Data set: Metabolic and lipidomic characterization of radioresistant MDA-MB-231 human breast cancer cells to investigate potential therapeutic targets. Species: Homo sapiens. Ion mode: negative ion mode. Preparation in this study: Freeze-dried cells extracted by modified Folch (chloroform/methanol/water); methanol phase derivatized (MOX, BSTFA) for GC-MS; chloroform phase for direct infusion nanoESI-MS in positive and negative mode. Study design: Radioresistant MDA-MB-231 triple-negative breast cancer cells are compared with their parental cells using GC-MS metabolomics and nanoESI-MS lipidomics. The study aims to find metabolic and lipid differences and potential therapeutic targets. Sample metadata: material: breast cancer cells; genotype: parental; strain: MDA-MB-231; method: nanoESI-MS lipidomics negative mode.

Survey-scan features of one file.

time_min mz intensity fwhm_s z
0.79 886.7 5.6e3 2 -
0.79 565.8 4.8e3 1 -
0.79 615.4 3.5e3 7 -
0.79 509.4 3.3e3 2 -
0.79 611.8 3.3e3 1 -
0.79 766.6 3.0e3 3 -
0.79 1082.8 2.2e3 1 -
0.79 610.0 5.3e3 2 -
0.79 807.4 5.1e3 3 -
0.79 568.3 4.8e3 1 -
0.79 539.3 4.1e3 2 -
0.79 831.7 3.8e3 16 -
0.79 746.5 2.9e3 1 -
0.79 911.5 2.5e3 3 -
0.79 619.0 2.4e3 6 -
0.79 1035.3 2.3e3 1 -
0.79 836.0 4.8e3 2 1
0.79 558.4 3.8e3 6 -
0.79 883.6 3.1e3 7 -
0.79 557.4 3.1e3 4 -
0.79 599.2 2.7e3 10 -
0.79 649.1 2.5e3 5 -
0.80 509.1 5.4e3 4 -
0.80 618.0 3.5e3 8 -
0.80 579.4 3.1e3 1 -
0.80 1061.9 2.4e3 18 1
0.80 588.1 4.5e3 8 -
0.80 550.4 3.6e3 4 -
0.80 744.5 2.9e3 7 -
0.80 783.6 2.9e3 4 -
0.80 804.4 2.6e3 3 -
0.80 1038.6 2.6e3 4 1
0.80 722.6 2.5e3 4 -
0.80 1042.3 2.4e3 9 -
0.80 559.0 5.7e3 12 -
0.80 761.4 5.7e3 15 -
0.80 861.6 3.9e3 7 -
0.80 634.2 2.8e3 3 -
0.80 791.4 2.8e3 11 -
0.80 1012.6 2.5e3 8 -
0.80 534.3 3.7e3 6 -
0.80 810.8 3.0e3 4 -
0.80 806.0 2.8e3 6 -
0.80 539.7 2.7e3 2 -
0.80 857.6 2.5e3 5 1
0.80 1069.1 2.4e3 9 1
0.80 821.6 2.3e3 4 1
0.80 608.3 5.7e3 6 -
0.80 607.0 5.0e3 10 -
0.80 790.4 4.5e3 4 1
0.80 613.2 3.8e3 10 -
0.80 560.2 3.6e3 2 -
0.80 746.7 2.5e3 2 -
0.81 818.5 4.7e3 8 -
0.81 758.2 4.6e3 16 -
0.81 569.2 3.3e3 9 -
0.81 1012.5 2.3e3 4 1
0.81 592.2 5.3e3 7 -
0.81 718.6 4.8e3 2 1
0.81 614.2 3.9e3 4 -
0.81 580.2 3.8e3 13 -
0.81 607.1 3.8e3 3 -
0.81 551.1 3.3e3 11 -
0.81 540.1 3.3e3 10 -
0.81 557.9 2.9e3 7 -
0.81 619.1 2.8e3 6 -
0.81 831.2 2.7e3 3 -
0.81 889.6 2.7e3 3 -
0.81 861.9 2.7e3 1 -
0.81 507.0 2.3e3 6 -
0.81 865.5 2.3e3 3 -
0.81 582.9 5.6e3 13 -
0.81 577.9 5.0e3 2 -
0.81 558.5 4.1e3 1 -
0.81 583.7 3.9e3 5 -
0.81 774.6 3.0e3 5 -
0.81 613.8 3.0e3 3 -
0.81 835.0 2.6e3 4 -
0.81 1062.6 2.5e3 5 -
0.81 508.2 2.4e3 5 -
0.81 539.1 5.3e3 9 -
0.81 576.0 4.3e3 6 -
0.81 507.1 2.3e3 7 -
0.81 859.5 2.2e3 4 -
0.81 759.4 3.9e3 1 -
0.81 611.6 3.8e3 4 -
0.81 1040.6 3.0e3 7 -
0.81 1063.0 2.7e3 9 -
0.82 807.7 5.6e3 12 -
0.82 789.2 4.7e3 7 -
0.82 835.3 4.3e3 5 -
0.82 593.2 3.3e3 6 -
0.82 762.7 3.0e3 3 -
0.82 579.2 2.7e3 13 -
0.82 1065.7 2.6e3 6 -
0.82 608.0 5.1e3 3 -
0.82 538.0 4.5e3 11 -
0.82 508.6 3.4e3 4 -
0.82 719.6 3.3e3 7 -
0.82 597.1 3.1e3 6 -
0.82 1066.1 2.8e3 6 -
0.82 762.8 2.7e3 1 -
0.82 630.8 2.7e3 5 -
0.82 844.5 2.5e3 6 -
0.82 626.6 2.4e3 3 -
0.82 748.2 2.4e3 3 -
0.82 1058.8 2.3e3 10 -
0.82 1086.7 2.2e3 3 -
0.82 762.4 3.6e3 7 -
0.82 864.6 3.4e3 7 -
0.82 750.6 2.7e3 4 -
0.82 616.2 4.8e3 5 -
0.82 576.1 4.1e3 5 -
0.82 775.6 3.3e3 3 -
0.82 1066.5 3.2e3 4 -
0.82 579.9 3.1e3 3 -
0.82 613.4 2.8e3 5 -
0.82 812.5 2.6e3 5 1
0.82 484.2 2.4e3 10 -
0.83 833.6 3.9e3 5 -
0.83 749.7 2.5e3 1 -
0.83 636.3 2.3e3 1 -
0.83 808.5 4.3e3 13 -
0.83 539.2 4.1e3 1 -
0.83 617.1 3.8e3 6 -
0.83 618.1 3.2e3 5 -
0.83 838.6 2.9e3 5 -
0.83 1067.8 2.8e3 5 -
0.83 792.5 2.6e3 3 -
0.83 887.1 2.4e3 1 -
0.83 836.5 3.8e3 6 1
0.83 576.7 3.1e3 1 -
0.83 831.8 2.9e3 5 -
0.83 1067.7 2.8e3 5 -
0.83 549.4 2.5e3 13 -
0.83 1061.4 2.3e3 5 -
0.83 568.3 5.2e3 3 -
0.83 835.8 5.0e3 1 1
0.83 805.5 3.4e3 4 1
0.83 762.3 3.4e3 5 -
0.83 1062.7 2.9e3 2 -
0.83 816.4 2.9e3 8 -
0.83 776.6 2.8e3 7 -
0.83 556.9 3.7e3 12 -
0.83 613.9 3.2e3 5 -
0.83 589.5 2.9e3 2 -
0.83 773.6 2.8e3 5 -
0.84 560.1 4.0e3 7 -
0.84 578.9 3.5e3 7 -
0.84 550.5 2.8e3 4 -
0.84 624.3 2.8e3 8 -
0.84 540.4 2.5e3 2 -
0.84 556.2 2.3e3 4 -
0.84 718.6 4.4e3 3 -
0.84 859.5 2.4e3 6 -
0.84 1038.5 2.4e3 9 -
0.84 1069.6 2.3e3 11 -
0.84 509.4 3.8e3 1 -
0.84 834.4 3.7e3 9 -
0.84 588.0 3.1e3 1 -
0.84 642.1 2.8e3 8 -
0.84 633.4 2.3e3 2 -
0.84 720.6 2.2e3 2 -
0.84 511.1 4.3e3 10 -
0.84 552.1 3.4e3 8 -
0.84 1042.4 2.4e3 2 -
0.84 792.4 2.3e3 3 1
0.84 807.9 5.4e3 7 -
0.84 598.1 3.3e3 7 -
0.84 1068.2 2.8e3 11 -
0.84 863.2 2.7e3 1 -
0.84 783.4 2.4e3 7 -
0.84 1063.8 2.3e3 4 -
0.85 559.0 5.4e3 14 -
0.85 580.1 4.2e3 3 -
0.85 560.6 3.8e3 2 -
0.85 889.6 3.5e3 5 -
0.85 632.8 3.3e3 7 -
0.85 810.3 3.2e3 10 -
0.85 589.0 3.1e3 9 -
0.85 862.6 2.9e3 7 -
0.85 598.6 2.4e3 4 -
0.85 811.7 2.3e3 5 -
0.85 640.9 2.3e3 6 -
0.85 784.7 3.5e3 6 -
0.85 569.2 3.0e3 7 -
0.85 600.4 2.6e3 1 -
0.85 631.6 2.4e3 4 -
0.85 550.1 3.6e3 5 -
0.85 819.4 2.8e3 7 -
0.85 836.2 2.5e3 3 -
0.85 1030.0 2.3e3 5 -
0.85 693.6 2.2e3 8 -
0.85 608.8 5.3e3 4 -
0.85 600.1 3.5e3 7 -
0.85 1039.7 2.7e3 2 -
0.85 858.6 2.5e3 3 1
0.85 808.3 5.0e3 14 -
0.85 834.7 4.2e3 1 -
0.86 790.4 5.2e3 5 -
